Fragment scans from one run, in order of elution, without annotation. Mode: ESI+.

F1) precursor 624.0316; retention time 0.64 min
strong (>30%): 622.028
medium (5-30%): 540.005
weak (<5%): 331.954 351.959 393.968 413.975 415.969 455.986 475.992 477.988 541.009 558.014 624.032

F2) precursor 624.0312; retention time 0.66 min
strong (>30%): 622.029
medium (5-30%): 477.988 540.004
weak (<5%): 269.937 289.943 331.953 351.958 393.969 413.976 415.971 455.985 475.992 541.006 558.015 624.031

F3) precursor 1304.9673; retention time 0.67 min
strong (>30%): 701.960 703.957
medium (5-30%): 681.956 683.948 685.950 702.959 704.962 711.955 713.953 1304.973
weak (<5%): 173.943 397.707 519.409 582.016 605.853 683.701 684.958 686.967 687.949 700.972 704.108 704.448 712.956 714.959 724.959 1045.969 1106.170 1130.633

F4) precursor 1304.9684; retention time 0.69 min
strong (>30%): 701.958 703.954
medium (5-30%): 683.945 685.947 702.962 711.951 713.952 1304.978
weak (<5%): 243.245 245.146 541.993 552.423 572.177 582.024 597.563 619.938 622.020 622.776 682.945 684.029 684.946 686.007 686.952 704.036 704.095 704.963 1044.208 1093.894

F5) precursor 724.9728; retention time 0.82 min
strong (>30%): 582.021 622.017 701.954 702.975 703.961 711.951 713.944
medium (5-30%): 102.095 103.062 155.996 304.938 337.414 365.883 515.443 546.630 549.599 568.635 577.166 583.026 587.725 602.010 611.930 681.774 681.952 682.957 683.946 706.260 721.941

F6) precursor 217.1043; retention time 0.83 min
strong (>30%): 113.963 115.958 133.969
medium (5-30%): 66.987 98.958 104.051 105.071 112.970 118.920 128.949 129.023 130.984 131.970 132.044 136.929 141.959 145.102 148.957 150.862 155.003 160.109 172.005 172.953 174.001 194.891 194.932 198.969 215.159

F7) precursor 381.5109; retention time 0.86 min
strong (>30%): 115.958 247.930 295.193 313.201 331.209 373.970
medium (5-30%): 133.975 158.989 163.023 164.917 164.993 214.912 234.834 260.804 260.842 274.926 281.094 285.950 290.909 298.840 312.856 317.864 318.392 329.945 334.808 360.225 360.250 376.935

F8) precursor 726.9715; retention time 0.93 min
strong (>30%): 701.956 703.954 713.949
medium (5-30%): 104.108 245.943 269.971 272.912 397.061 400.741 428.376 582.018 601.949 602.013 604.683 608.345 616.718 622.023 639.944 665.927 681.957 683.944 685.945 702.965 703.054 704.958 711.951 712.946 724.988

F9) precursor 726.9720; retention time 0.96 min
strong (>30%): 683.957 701.960 703.956
medium (5-30%): 104.087 105.953 170.025 332.857 354.393 398.781 478.874 536.743 582.016 582.575 602.041 602.088 603.012 639.997 640.948 643.922 681.947 683.943 685.933 686.974 689.732 702.958 704.968 711.950 713.963

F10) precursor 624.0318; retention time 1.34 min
strong (>30%): 622.028
medium (5-30%): 540.004
weak (<5%): 331.953 351.958 393.969 413.975 415.971 455.984 475.991 477.987 541.007 558.014 624.030

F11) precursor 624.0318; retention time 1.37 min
strong (>30%): 622.028
medium (5-30%): 477.987 540.004
weak (<5%): 289.941 331.953 351.958 393.968 413.975 415.970 455.985 475.992 541.006 558.015 624.031

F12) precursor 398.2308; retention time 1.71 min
strong (>30%): 115.959
medium (5-30%): 113.962 114.964 125.993 129.001 133.969 135.083 167.999 186.962 191.105 193.119 229.926 232.133 243.939 245.933 247.926 311.944 316.956 331.953 333.944 351.959 352.944 353.958 355.954 373.963 393.972 395.959 398.228

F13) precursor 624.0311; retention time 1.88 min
strong (>30%): 622.028
medium (5-30%): 540.005
weak (<5%): 331.952 351.959 393.969 413.976 415.971 455.986 475.991 477.987 541.007 558.015 624.032

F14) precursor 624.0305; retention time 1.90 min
strong (>30%): 622.028
medium (5-30%): 540.004
weak (<5%): 289.942 331.953 393.969 413.975 415.970 455.985 475.991 477.987 541.008 558.014 624.031

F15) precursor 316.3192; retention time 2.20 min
strong (>30%): 316.319
medium (5-30%): 76.873 81.109 113.965 125.967 149.951 153.984 158.952 172.050 175.889 184.999 188.124 190.873 200.865 202.867 205.163 211.874 218.868 227.880 228.862 229.849 256.125 257.259 260.852 268.310 298.308 308.308 314.242

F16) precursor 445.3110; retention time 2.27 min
strong (>30%): 445.313
medium (5-30%): 130.991 144.103 165.036 173.084 187.005 202.130 210.023 224.135 235.156 238.083 247.079 255.238 259.112 264.092 267.891 270.875 280.967 293.104 323.306 340.899 342.792 353.118 353.836 354.854 366.846 374.993 443.291

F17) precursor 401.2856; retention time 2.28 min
strong (>30%): 115.960 401.285
medium (5-30%): 114.960 116.970 117.959 118.965 119.954 131.973 133.970 172.133 212.911 246.916 247.928 254.927 270.917 271.933 274.928 283.266 284.258 285.264 287.947 296.297 313.945 331.956 351.959 353.953 355.956 373.961

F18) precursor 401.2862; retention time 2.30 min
strong (>30%): 115.960 401.285
medium (5-30%): 98.958 113.962 116.971 117.958 133.969 136.954 151.984 159.970 172.133 229.918 247.930 248.913 254.924 271.933 284.260 297.974 329.960 331.956 333.946 336.991 351.956 353.960 355.952 393.964 395.962 397.959

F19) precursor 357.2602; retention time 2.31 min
strong (>30%): 357.259
medium (5-30%): 107.053 108.086 120.909 131.930 136.063 145.100 158.096 177.072 178.912 185.992 196.105 232.894 235.895 249.002 263.049 267.274 295.146 296.292 310.351 311.209 314.855 318.126 320.770 332.829 339.242 340.352 351.969

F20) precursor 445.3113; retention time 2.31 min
strong (>30%): 445.314
medium (5-30%): 107.090 132.104 141.044 150.053 172.990 175.963 183.151 188.981 189.017 199.901 217.003 229.943 260.060 273.050 277.138 282.311 295.143 302.887 305.828 309.831 317.227 320.880 330.813 346.179 385.251 406.789 443.331

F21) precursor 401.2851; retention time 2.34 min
strong (>30%): 115.959 283.262 401.283
medium (5-30%): 98.960 99.995 116.965 117.960 119.953 133.968 157.966 186.964 212.916 229.917 243.934 247.930 254.940 267.945 268.924 284.265 288.928 290.931 296.284 311.943 353.951 373.964 375.954 391.968 397.965

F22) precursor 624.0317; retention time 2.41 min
strong (>30%): 622.028
medium (5-30%): 477.987 540.004
weak (<5%): 289.941 331.952 351.958 393.968 413.975 415.971 455.986 475.992 541.007 558.015 624.031

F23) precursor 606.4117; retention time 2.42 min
strong (>30%): 606.409
medium (5-30%): 102.089 130.162 135.079 155.076 158.964 207.175 231.102 249.922 259.916 269.061 295.064 297.202 299.141 313.823 322.906 323.213 327.186 346.797 378.454 404.731 425.112 431.088 461.159 473.448 480.269 528.189 604.474

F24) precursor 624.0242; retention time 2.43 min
strong (>30%): 622.020
medium (5-30%): 477.982 539.997
weak (<5%): 289.939 290.922 331.948 351.955 393.965 413.970 415.965 455.979 457.977 475.986 541.001 558.008 624.023

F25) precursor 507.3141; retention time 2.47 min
strong (>30%): 507.318
medium (5-30%): 91.051 127.033 144.074 159.081 165.905 187.907 196.951 207.077 229.251 259.199 261.110 286.829 293.206 304.092 306.990 332.796 344.786 354.928 359.789 371.662 375.793 388.990 404.773 411.984 422.785 440.140 455.145

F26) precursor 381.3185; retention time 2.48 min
strong (>30%): 381.317
medium (5-30%): 59.889 86.872 92.977 95.004 104.103 111.035 112.031 113.012 128.027 129.009 131.000 145.037 149.020 161.015 161.838 168.997 187.002 192.954 199.027 211.020 241.788 269.068 286.008 323.149 339.210 345.942 363.310

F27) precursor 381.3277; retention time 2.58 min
strong (>30%): 145.040 363.320 381.326
medium (5-30%): 74.075 95.002 109.097 110.110 111.037 120.087 129.048 130.010 130.064 156.899 176.145 185.121 190.998 230.929 243.214 255.950 263.914 282.265 293.840 311.946 341.215 342.865 347.285 364.313 368.836

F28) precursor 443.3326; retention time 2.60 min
strong (>30%): 443.334
medium (5-30%): 154.972 176.126 177.170 201.070 261.800 268.145 308.807 334.194 343.908 400.956 441.222
weak (<5%): 109.097 124.038 149.131 152.034 172.116 174.111 187.024 240.198 274.086 292.920 303.015 330.136 361.184 427.111 427.300 441.275

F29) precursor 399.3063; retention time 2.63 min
strong (>30%): 311.294 399.306
medium (5-30%): 115.961 116.146 118.964 139.112 140.990 159.970 176.995 200.241 208.123 214.870 263.943 273.974 275.830 287.086 292.876 295.977 296.291 311.166 312.298 318.988 330.798 343.219 352.947 355.172 371.970 382.793

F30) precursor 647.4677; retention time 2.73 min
strong (>30%): 647.468
medium (5-30%): 134.090 386.181 398.727
weak (<5%): 99.109 122.060 140.059 144.075 182.082 184.926 262.109 289.244 299.135 319.294 349.222 365.986 366.348 371.196 421.248 450.237 456.658 478.818 489.710 504.151 540.795 553.101 619.888 642.873

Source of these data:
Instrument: maXis
Study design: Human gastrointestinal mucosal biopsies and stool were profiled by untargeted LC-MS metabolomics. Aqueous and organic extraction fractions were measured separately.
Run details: method: organic extract, maXis; run type: blank
Dataset: Human dataset
Tags: Human, Gastrointestinal tract
Repository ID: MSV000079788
